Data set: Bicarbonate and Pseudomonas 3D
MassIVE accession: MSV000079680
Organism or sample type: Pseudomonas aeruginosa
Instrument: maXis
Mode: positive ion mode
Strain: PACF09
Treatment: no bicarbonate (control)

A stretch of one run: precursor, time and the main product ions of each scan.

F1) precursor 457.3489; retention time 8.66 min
{95.0902, 6}; {171.0224, 8}; {172.1368, 9}; {174.1491, 8}; {184.0835, 7}; {214.0920, 6}; {225.0511, 7}; {227.0835, 6}; {239.0049, 7}; {248.1876, 7}; {249.0338, 9}; {257.1193, 6}; {260.1338, 7}; {273.0172, 7}; {275.0046, 6}; {284.8316, 7}; {298.2025, 6}; {301.2481, 7}; {315.3192, 6}; {325.2978, 6}; {366.2792, 9}; {371.2375, 6}; {396.3079, 6}; {413.2545, 6}; {420.1943, 6}; {454.4920, 9}; {454.5373, 7}; {457.3486, 100}

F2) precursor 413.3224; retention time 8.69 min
{81.0687, 9}; {95.0864, 9}; {110.1064, 9}; {116.0412, 8}; {135.1151, 14}; {165.1111, 9}; {179.0322, 10}; {184.0693, 8}; {185.1232, 8}; {187.1055, 8}; {189.0355, 10}; {191.0496, 8}; {192.0179, 8}; {195.1153, 8}; {196.8880, 8}; {201.1306, 8}; {211.0288, 10}; {225.0422, 8}; {245.0940, 8}; {253.2170, 9}; {264.2762, 9}; {290.1431, 8}; {317.2635, 8}; {326.2629, 8}; {356.2913, 16}; {410.4780, 8}; {411.1650, 15}; {413.3219, 100}

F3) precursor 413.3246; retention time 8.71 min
{86.0931, 10}; {119.0878, 7}; {121.1017, 7}; {124.9978, 15}; {125.0956, 7}; {130.0708, 11}; {133.1080, 11}; {162.0530, 8}; {163.1124, 10}; {184.0749, 15}; {197.1757, 7}; {222.9511, 9}; {242.3016, 7}; {259.0036, 7}; {264.2686, 12}; {267.1929, 7}; {271.2174, 9}; {296.2119, 7}; {303.1870, 7}; {307.1490, 9}; {314.2863, 9}; {332.1782, 7}; {360.3087, 7}; {410.3317, 8}; {411.3066, 8}; {411.4115, 7}; {411.4666, 7}; {413.3257, 100}

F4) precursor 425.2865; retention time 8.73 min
{45.0401, 15}; {93.0633, 12}; {109.1033, 15}; {118.0910, 16}; {124.0807, 13}; {143.0711, 16}; {145.0968, 16}; {151.1054, 12}; {179.8925, 13}; {181.0461, 11}; {193.1547, 12}; {198.1286, 13}; {203.0453, 14}; {216.1564, 11}; {246.1160, 12}; {250.0075, 11}; {255.1536, 11}; {280.3010, 11}; {321.2382, 11}; {324.3258, 80}; {326.3025, 43}; {327.3123, 11}; {328.2950, 13}; {352.1712, 13}; {383.1278, 15}; {423.1499, 12}; {423.2562, 11}; {425.2863, 100}

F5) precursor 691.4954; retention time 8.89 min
{184.0737, 51}; {212.2436, 9}; {218.0690, 10}; {227.0928, 9}; {231.2635, 9}; {247.2557, 10}; {254.2115, 9}; {298.2167, 9}; {317.9194, 9}; {319.2712, 9}; {323.2186, 9}; {339.1632, 10}; {341.1906, 9}; {351.2245, 10}; {352.3206, 9}; {363.2578, 9}; {375.2974, 11}; {377.2924, 15}; {379.3361, 11}; {387.2437, 10}; {391.2910, 9}; {391.3185, 14}; {393.2665, 8}; {424.2016, 10}; {579.1761, 10}; {590.6270, 9}; {688.4168, 9}; {691.4970, 100}

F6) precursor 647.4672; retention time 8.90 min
{108.0513, 6}; {135.0991, 8}; {185.0721, 7}; {204.0933, 8}; {214.0981, 6}; {219.1830, 8}; {245.1877, 7}; {262.2544, 8}; {265.9110, 7}; {280.2635, 8}; {291.1975, 7}; {317.2393, 7}; {319.2144, 6}; {321.1956, 6}; {333.2406, 8}; {333.2700, 7}; {344.1158, 7}; {344.2154, 7}; {345.2709, 7}; {348.2543, 7}; {355.9940, 7}; {363.2569, 10}; {364.3497, 8}; {369.1308, 8}; {375.3282, 6}; {427.1727, 7}; {644.5724, 6}; {647.4701, 100}

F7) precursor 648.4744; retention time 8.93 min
{82.0652, 14}; {143.9832, 14}; {148.9677, 15}; {175.1098, 14}; {257.1037, 15}; {264.3024, 15}; {267.1571, 15}; {280.1313, 20}; {282.2813, 16}; {297.0999, 16}; {309.1834, 15}; {315.0867, 15}; {319.2285, 13}; {332.7037, 16}; {336.2518, 13}; {337.2841, 14}; {338.0073, 13}; {353.2090, 15}; {364.2472, 17}; {366.3024, 15}; {375.2549, 13}; {471.3021, 14}; {518.2222, 14}; {633.4474, 16}; {636.0115, 15}; {646.4445, 15}; {646.5520, 22}; {648.4724, 100}

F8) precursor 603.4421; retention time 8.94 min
{95.0496, 10}; {107.0822, 10}; {128.0608, 12}; {144.0808, 10}; {162.9066, 9}; {185.0800, 8}; {197.0108, 10}; {216.1912, 9}; {228.8211, 11}; {231.1393, 10}; {250.1770, 9}; {253.1443, 9}; {303.0829, 8}; {305.2044, 9}; {306.1010, 14}; {307.1923, 11}; {308.2889, 11}; {321.2337, 23}; {322.9931, 8}; {325.1537, 9}; {327.2510, 11}; {328.1290, 9}; {333.1567, 9}; {333.2718, 10}; {333.3236, 10}; {347.1863, 9}; {376.0713, 10}; {603.4435, 100}

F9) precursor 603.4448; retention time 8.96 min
{137.1306, 7}; {185.0748, 6}; {209.0126, 6}; {249.1188, 6}; {264.1667, 7}; {274.0959, 6}; {277.1782, 6}; {288.0211, 6}; {293.0966, 6}; {293.2035, 10}; {299.1132, 8}; {307.2138, 7}; {319.2213, 10}; {319.2604, 7}; {322.2494, 7}; {323.2257, 7}; {326.2453, 6}; {333.2368, 10}; {337.2512, 6}; {351.2057, 6}; {359.0683, 6}; {378.3416, 6}; {405.3419, 6}; {432.2306, 6}; {527.9052, 7}; {559.3665, 6}; {564.3515, 7}; {603.4446, 100}

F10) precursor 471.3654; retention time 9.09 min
{81.0725, 12}; {95.0555, 8}; {118.0916, 9}; {120.9661, 10}; {121.1039, 8}; {124.0839, 9}; {139.0695, 9}; {142.9392, 7}; {145.0610, 9}; {154.0840, 8}; {187.1494, 13}; {221.0882, 8}; {223.1204, 10}; {223.1798, 10}; {228.9117, 7}; {241.1613, 8}; {243.1316, 8}; {261.2575, 8}; {280.2912, 8}; {291.9477, 8}; {301.2900, 11}; {312.1545, 9}; {332.2254, 9}; {353.2353, 9}; {410.3174, 9}; {443.2473, 10}; {469.1557, 7}; {471.3646, 100}

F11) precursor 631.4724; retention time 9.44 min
{97.0249, 14}; {123.0740, 12}; {124.0882, 13}; {148.1173, 13}; {150.1418, 12}; {177.7951, 12}; {193.1575, 15}; {215.1726, 12}; {227.0957, 12}; {264.2798, 12}; {283.2540, 12}; {293.1715, 12}; {305.2117, 12}; {313.2968, 13}; {329.2537, 12}; {357.0557, 13}; {359.2895, 15}; {385.3409, 12}; {393.1292, 13}; {404.2421, 11}; {487.3250, 11}; {527.3436, 12}; {539.4032, 14}; {549.3651, 19}; {587.6018, 12}; {629.3168, 14}; {629.4138, 12}; {631.4741, 100}

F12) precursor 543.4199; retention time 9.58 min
{81.0707, 14}; {86.1042, 13}; {95.0924, 14}; {109.0101, 16}; {109.1056, 11}; {121.1018, 13}; {136.0829, 16}; {179.1070, 10}; {180.0606, 11}; {183.1169, 13}; {184.1863, 11}; {210.0889, 13}; {227.1947, 13}; {253.2744, 10}; {262.9987, 13}; {279.1875, 12}; {287.3133, 11}; {315.7118, 14}; {367.2315, 13}; {399.2701, 16}; {471.3153, 10}; {495.4074, 11}; {501.4015, 11}; {502.4963, 11}; {540.3768, 11}; {541.3887, 19}; {541.8577, 13}; {543.4206, 100}

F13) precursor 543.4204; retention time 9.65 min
{101.0723, 8}; {124.9999, 11}; {133.0827, 9}; {153.0788, 9}; {161.0953, 9}; {163.1504, 8}; {184.0708, 22}; {184.1133, 8}; {187.1152, 10}; {198.9323, 10}; {264.2699, 11}; {265.1853, 8}; {265.2728, 9}; {272.2429, 9}; {289.1556, 9}; {348.1910, 8}; {363.3333, 8}; {371.2915, 10}; {400.2673, 10}; {413.3639, 8}; {448.2031, 8}; {487.3511, 9}; {494.5478, 9}; {498.2325, 8}; {504.0394, 8}; {540.6040, 15}; {541.3761, 8}; {543.4235, 100}

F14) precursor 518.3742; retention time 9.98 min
{68.0453, 10}; {81.0706, 11}; {85.0376, 11}; {95.0845, 10}; {124.0904, 10}; {147.1275, 11}; {175.0965, 10}; {202.1242, 9}; {243.1592, 11}; {249.0665, 14}; {254.3064, 11}; {257.1194, 10}; {264.2730, 11}; {305.1299, 42}; {306.1185, 12}; {361.1950, 100}; {362.1950, 23}; {396.3436, 10}; {417.2535, 92}; {418.2576, 20}; {427.3758, 10}; {457.4110, 10}; {471.2888, 10}; {473.3207, 32}; {473.3732, 12}; {474.3293, 21}; {474.3649, 11}; {475.3321, 12}

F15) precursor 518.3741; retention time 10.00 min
{96.0911, 7}; {97.0287, 10}; {114.0563, 7}; {130.1595, 8}; {132.1052, 7}; {175.1070, 8}; {206.1970, 7}; {214.1793, 7}; {237.0667, 9}; {248.1688, 6}; {249.0558, 8}; {270.2784, 8}; {270.3209, 7}; {291.2277, 7}; {305.1311, 14}; {350.2449, 8}; {361.1944, 100}; {361.6981, 7}; {362.1980, 13}; {407.3008, 7}; {417.2549, 43}; {418.2630, 21}; {450.3178, 7}; {473.3102, 9}; {474.3216, 10}; {502.3491, 7}; {516.4072, 8}; {516.5102, 8}

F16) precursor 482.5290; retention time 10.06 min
{118.0908, 8}; {174.1928, 8}; {212.2404, 8}; {213.1101, 6}; {221.1174, 6}; {226.2588, 8}; {227.1494, 7}; {245.2061, 7}; {252.9071, 8}; {255.2863, 10}; {258.2750, 12}; {258.3096, 7}; {293.2257, 8}; {315.2134, 7}; {324.3262, 7}; {343.2125, 7}; {377.3058, 7}; {385.3366, 7}; {408.4449, 7}; {421.4029, 7}; {437.3406, 7}; {461.4130, 12}; {464.5203, 16}; {465.5204, 15}; {466.4035, 8}; {480.5104, 20}; {480.5491, 17}; {482.5264, 100}

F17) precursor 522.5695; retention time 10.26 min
{83.0605, 5}; {85.1019, 6}; {101.0713, 5}; {124.0915, 6}; {125.0900, 5}; {133.1103, 5}; {140.0746, 5}; {147.1127, 5}; {161.1396, 5}; {165.0936, 5}; {168.1494, 5}; {227.1947, 5}; {233.2174, 4}; {242.2769, 5}; {265.1693, 4}; {268.2989, 6}; {319.2535, 5}; {327.3487, 5}; {332.2870, 4}; {381.3322, 8}; {399.1509, 5}; {404.0625, 4}; {446.9461, 4}; {451.0908, 6}; {477.3979, 5}; {479.5676, 5}; {520.5784, 7}; {522.5673, 100}

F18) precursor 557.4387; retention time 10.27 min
{97.0994, 22}; {101.0683, 35}; {120.0823, 20}; {124.0854, 28}; {133.0255, 17}; {145.0586, 18}; {149.0964, 24}; {177.0882, 17}; {214.0313, 22}; {225.0426, 22}; {225.1142, 18}; {275.0512, 18}; {276.1831, 18}; {301.2141, 19}; {383.0074, 16}; {398.3134, 18}; {419.3764, 16}; {460.3838, 18}; {464.1319, 17}; {513.4249, 16}; {515.3981, 17}; {522.0804, 17}; {551.2866, 19}; {554.3759, 19}; {554.8628, 16}; {555.4039, 17}; {555.4398, 30}; {557.4355, 100}

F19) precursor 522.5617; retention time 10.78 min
{93.0660, 5}; {95.0477, 7}; {102.0913, 5}; {118.0888, 7}; {131.0793, 5}; {210.7895, 6}; {239.2388, 6}; {254.1481, 5}; {254.2527, 6}; {270.2777, 9}; {270.3226, 9}; {272.2955, 5}; {276.0939, 5}; {279.2040, 5}; {284.2949, 8}; {286.3133, 5}; {298.9998, 5}; {321.2917, 5}; {351.3213, 6}; {351.6716, 5}; {355.1918, 5}; {372.2460, 5}; {385.1850, 6}; {483.2921, 5}; {520.3512, 5}; {520.4000, 5}; {520.5825, 8}; {522.5613, 100}

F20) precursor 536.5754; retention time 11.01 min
{101.0783, 16}; {116.0328, 13}; {127.0888, 16}; {138.0703, 12}; {140.1169, 14}; {163.0033, 20}; {177.1622, 12}; {181.1023, 12}; {267.0629, 12}; {268.3052, 12}; {269.1459, 13}; {282.2745, 17}; {284.2877, 12}; {286.3109, 16}; {298.2931, 14}; {307.2919, 14}; {319.1149, 12}; {322.2758, 13}; {329.2105, 13}; {339.2547, 13}; {363.7807, 12}; {371.1670, 12}; {383.8013, 12}; {414.2386, 14}; {499.4091, 12}; {533.4044, 17}; {534.5469, 13}; {536.5700, 100}

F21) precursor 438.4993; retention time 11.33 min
{96.9248, 14}; {98.9154, 13}; {101.0680, 12}; {113.0944, 12}; {121.1058, 20}; {125.0619, 14}; {149.0935, 14}; {149.1396, 14}; {189.7767, 18}; {201.0346, 13}; {214.1703, 15}; {219.0794, 13}; {220.2106, 16}; {228.0758, 15}; {232.0495, 14}; {239.1399, 19}; {240.2323, 14}; {301.1615, 13}; {301.2063, 13}; {303.1932, 12}; {307.2110, 13}; {317.7733, 16}; {353.2866, 12}; {355.2508, 17}; {390.3743, 17}; {394.4142, 13}; {436.3081, 14}; {438.5013, 100}

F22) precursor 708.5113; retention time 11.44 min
{165.0882, 15}; {185.1368, 13}; {277.0588, 13}; {286.0978, 15}; {377.2634, 12}; {405.2855, 15}; {427.3018, 13}; {435.3767, 16}; {476.4335, 13}; {495.2637, 95}; {496.2659, 28}; {535.3110, 13}; {551.0152, 17}; {551.3271, 82}; {552.3275, 38}; {552.4407, 13}; {553.3314, 30}; {554.3564, 12}; {607.3901, 100}; {608.3882, 67}; {609.3977, 26}; {663.4537, 87}; {664.4597, 39}; {665.3518, 12}; {665.4508, 24}; {669.4445, 15}; {687.5113, 13}; {706.5702, 19}

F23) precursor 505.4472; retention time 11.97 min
{102.1284, 59}; {153.1627, 60}; {185.1454, 46}; {203.1888, 57}; {209.1193, 61}; {210.0632, 48}; {223.1177, 77}; {231.0885, 49}; {235.1245, 50}; {258.2657, 66}; {270.3282, 76}; {291.2760, 52}; {292.2267, 53}; {308.3282, 57}; {315.1579, 66}; {335.2289, 50}; {357.0266, 57}; {393.2008, 47}; {405.3707, 47}; {430.1717, 50}; {435.2867, 50}; {447.5310, 56}; {461.4214, 100}; {463.4433, 59}; {469.4018, 67}; {482.4455, 51}; {486.4618, 50}; {490.4068, 64}

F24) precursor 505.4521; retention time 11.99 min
{62.0511, 100}; {86.0951, 74}; {94.0641, 78}; {123.0808, 67}; {138.1079, 60}; {140.0983, 76}; {148.9850, 56}; {174.0884, 64}; {189.0963, 57}; {219.0656, 65}; {251.1597, 69}; {273.1719, 59}; {317.0734, 66}; {320.1674, 70}; {337.2081, 62}; {338.2455, 56}; {383.1675, 53}; {383.2531, 88}; {385.2598, 62}; {393.1024, 55}; {415.2149, 64}; {421.3005, 53}; {437.3336, 53}; {459.3765, 61}; {461.4556, 62}; {500.9749, 58}; {503.3194, 58}; {503.3828, 60}

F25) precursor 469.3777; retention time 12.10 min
{101.0682, 16}; {107.0494, 14}; {116.0510, 13}; {117.0736, 14}; {137.1329, 16}; {142.0718, 18}; {149.0234, 15}; {151.1420, 13}; {158.1694, 17}; {179.1786, 14}; {196.0022, 17}; {203.1514, 17}; {226.2524, 13}; {242.3045, 12}; {253.9452, 13}; {277.2343, 12}; {287.1817, 13}; {310.6740, 13}; {324.2699, 15}; {325.1045, 18}; {331.1354, 13}; {335.2209, 13}; {343.2090, 15}; {363.3105, 13}; {395.1535, 14}; {466.5330, 100}; {467.5406, 79}; {469.3845, 12}

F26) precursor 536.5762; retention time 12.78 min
{95.0498, 8}; {95.0847, 10}; {111.1110, 8}; {113.1287, 11}; {116.1123, 10}; {132.0851, 9}; {137.1099, 8}; {149.1233, 9}; {173.0932, 8}; {198.1094, 7}; {257.2604, 8}; {263.2763, 8}; {265.1438, 9}; {273.1528, 7}; {284.2936, 12}; {293.2232, 7}; {313.0477, 10}; {343.2651, 8}; {350.4023, 8}; {380.3207, 9}; {399.2865, 7}; {418.2949, 7}; {436.3449, 9}; {453.7805, 9}; {466.5381, 8}; {502.3640, 7}; {520.5847, 9}; {536.5786, 100}

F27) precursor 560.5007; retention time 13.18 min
{90.9762, 9}; {101.0724, 13}; {106.9467, 6}; {109.0704, 8}; {123.0940, 8}; {124.0862, 10}; {166.0887, 7}; {188.0861, 6}; {206.1375, 6}; {217.9313, 6}; {218.9890, 5}; {229.1495, 6}; {232.9839, 6}; {247.1621, 6}; {253.0215, 6}; {268.0646, 6}; {269.0692, 5}; {270.0568, 13}; {271.0611, 7}; {282.1080, 5}; {286.1488, 7}; {287.1079, 6}; {289.9136, 10}; {311.0861, 8}; {312.0853, 13}; {327.2554, 5}; {338.1393, 6}; {560.4968, 100}

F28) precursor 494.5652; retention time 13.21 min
{90.9781, 7}; {124.0308, 7}; {166.1578, 8}; {177.0248, 7}; {184.0703, 6}; {206.0632, 8}; {208.1056, 7}; {219.0653, 7}; {224.0163, 8}; {245.0509, 8}; {246.0913, 8}; {247.0433, 8}; {249.1723, 9}; {252.8791, 7}; {255.0173, 6}; {268.0613, 10}; {270.0611, 9}; {270.1122, 9}; {271.1619, 7}; {295.0398, 8}; {296.1197, 7}; {309.0835, 6}; {333.0847, 7}; {334.1158, 6}; {344.1786, 7}; {395.1145, 7}; {427.2491, 7}; {494.5677, 100}

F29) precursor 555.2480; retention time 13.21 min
{89.0563, 8}; {124.9401, 9}; {135.8697, 10}; {142.1502, 9}; {158.9658, 10}; {166.0912, 10}; {188.0996, 9}; {203.1064, 9}; {219.0594, 8}; {229.0277, 11}; {229.1092, 9}; {247.1432, 9}; {254.0431, 9}; {255.1284, 12}; {267.9734, 10}; {268.0593, 100}; {269.0663, 38}; {270.0578, 43}; {271.0604, 8}; {282.8997, 10}; {284.9495, 8}; {307.0378, 9}; {309.0894, 62}; {310.0884, 12}; {311.0874, 11}; {461.1776, 9}; {510.8370, 10}; {552.6223, 15}

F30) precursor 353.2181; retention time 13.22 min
{90.9893, 9}; {100.1177, 9}; {124.0844, 19}; {131.0584, 14}; {132.0687, 9}; {143.0020, 8}; {148.0852, 25}; {150.0905, 9}; {156.9567, 9}; {166.1344, 11}; {172.0877, 14}; {175.0754, 9}; {184.0815, 9}; {188.1265, 10}; {212.0128, 9}; {213.1126, 22}; {214.0179, 9}; {230.1395, 100}; {231.0134, 17}; {254.1347, 22}; {255.1268, 9}; {264.2707, 18}; {269.0713, 15}; {270.0607, 27}; {279.1331, 9}; {295.1593, 12}; {296.1441, 8}; {325.2045, 10}

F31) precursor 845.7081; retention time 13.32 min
{120.0931, 12}; {140.8542, 14}; {184.0727, 100}; {184.1024, 13}; {190.9096, 12}; {247.0711, 12}; {295.1111, 14}; {312.7691, 13}; {349.2786, 17}; {354.8095, 13}; {368.9854, 14}; {374.7966, 12}; {407.9592, 14}; {411.3467, 16}; {422.8104, 12}; {450.7526, 13}; {478.3229, 13}; {482.6714, 14}; {587.2739, 13}; {587.4617, 15}; {659.5908, 24}; {661.6076, 41}; {662.6231, 23}; {744.5924, 12}; {754.6279, 12}; {780.7268, 13}; {783.5787, 14}; {843.7136, 13}

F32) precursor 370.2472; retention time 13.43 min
{47.0157, 14}; {83.1002, 15}; {84.9551, 12}; {93.0659, 16}; {118.9456, 15}; {124.0868, 100}; {125.0934, 18}; {139.0505, 12}; {148.0856, 13}; {165.1112, 13}; {169.0241, 13}; {180.9635, 13}; {181.9108, 17}; {183.7977, 15}; {213.1072, 13}; {230.1340, 14}; {230.8855, 16}; {234.9536, 12}; {242.0971, 13}; {268.2616, 34}; {272.9647, 14}; {286.8682, 15}; {290.8885, 14}; {307.8877, 14}; {309.2821, 22}; {312.1857, 14}; {364.8426, 15}; {368.1953, 16}

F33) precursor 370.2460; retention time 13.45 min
{84.9569, 10}; {106.0922, 11}; {124.0868, 100}; {125.0847, 12}; {148.0876, 18}; {158.9979, 11}; {160.9337, 13}; {177.0826, 13}; {183.0036, 10}; {183.9433, 10}; {192.8838, 10}; {207.0542, 12}; {223.0428, 10}; {231.9286, 10}; {239.1740, 10}; {248.8927, 12}; {248.9178, 10}; {268.2582, 24}; {276.8702, 10}; {278.8848, 11}; {281.1300, 10}; {287.8285, 11}; {290.9258, 11}; {310.8244, 11}; {313.2050, 13}; {328.8243, 10}; {346.8975, 11}; {358.8608, 10}

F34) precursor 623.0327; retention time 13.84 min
{103.0603, 36}; {182.9902, 38}; {206.9942, 30}; {242.8183, 40}; {260.0634, 53}; {339.8147, 33}; {348.8588, 30}; {356.2074, 42}; {394.9558, 34}; {397.3058, 35}; {409.1925, 38}; {410.3111, 31}; {413.9812, 30}; {423.3950, 30}; {456.0062, 30}; {460.7586, 43}; {475.6659, 30}; {502.8216, 57}; {518.8644, 36}; {529.6966, 40}; {539.9523, 40}; {539.9990, 84}; {543.2737, 30}; {543.6398, 45}; {555.7239, 34}; {558.0203, 79}; {569.4245, 30}; {623.0387, 100}

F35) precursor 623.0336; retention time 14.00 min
{127.0529, 30}; {136.0573, 38}; {146.0009, 26}; {156.0741, 29}; {194.9518, 26}; {208.0251, 26}; {224.9500, 28}; {246.9212, 25}; {308.1461, 25}; {325.8253, 29}; {329.1816, 31}; {353.9752, 27}; {376.3839, 28}; {430.3111, 42}; {432.1810, 26}; {435.9703, 24}; {456.9693, 39}; {457.9982, 24}; {484.8445, 38}; {518.0501, 37}; {518.1633, 34}; {524.9726, 25}; {540.0010, 100}; {540.0623, 31}; {541.0155, 54}; {542.7507, 32}; {619.4476, 30}; {623.0243, 74}
